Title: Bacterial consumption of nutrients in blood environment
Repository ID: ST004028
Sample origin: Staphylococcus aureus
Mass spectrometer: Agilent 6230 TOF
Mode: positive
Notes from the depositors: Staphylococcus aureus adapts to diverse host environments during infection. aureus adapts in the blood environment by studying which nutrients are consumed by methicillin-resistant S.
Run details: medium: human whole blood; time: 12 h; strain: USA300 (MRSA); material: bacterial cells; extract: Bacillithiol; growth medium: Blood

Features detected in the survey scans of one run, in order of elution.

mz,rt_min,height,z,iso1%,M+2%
200.007,21.66,1.7e4,-,-,-
115.079,21.66,1.4e4,-,-,-
337.056,21.66,1.3e4,-,-,-
285.114,21.68,1.6e4,-,-,-
279.691,21.68,1.6e4,-,-,-
322.191,21.68,1.5e4,-,-,-
297.155,21.68,1.3e4,-,-,-
235.109,21.69,1.6e4,-,-,-
185.598,21.69,1.2e4,-,-,-
158.010,21.71,9.9e3,-,-,-
362.983,21.73,7.9e3,-,-,-
233.079,21.74,1.7e4,-,-,-
200.055,21.74,1.4e4,-,-,-
337.051,21.76,1.2e4,-,-,-
142.069,21.76,1.1e4,-,-,-
272.101,21.78,1.1e4,-,-,-
323.157,21.78,1.1e4,-,-,-
240.122,21.78,9.9e3,-,-,-
147.003,21.78,8.6e3,-,-,-
266.107,21.78,8.2e3,-,-,-
246.069,21.79,2.4e4,-,-,-
309.141,21.79,1.7e4,-,-,-
252.989,21.79,9.2e3,-,-,-
295.207,21.81,2.0e4,-,-,-
213.142,21.81,1.1e4,-,-,-
329.157,21.81,9.2e3,-,-,-
322.242,21.81,8.6e3,-,-,-
206.150,21.83,1.4e4,-,-,-
236.118,21.83,1.1e4,-,-,-
322.186,21.84,1.6e4,-,-,-
280.172,21.84,1.4e4,-,-,-
189.063,21.86,8.7e3,-,-,-
311.030,21.88,1.8e4,-,-,-
199.085,21.88,1.2e4,-,-,-
327.134,21.89,1.6e4,-,-,-
266.118,21.89,8.2e3,-,-,-
159.012,21.91,2.1e4,-,-,-
206.153,21.91,1.2e4,-,-,-
199.126,21.93,9.2e3,-,-,-
319.139,21.93,9.1e3,-,-,-
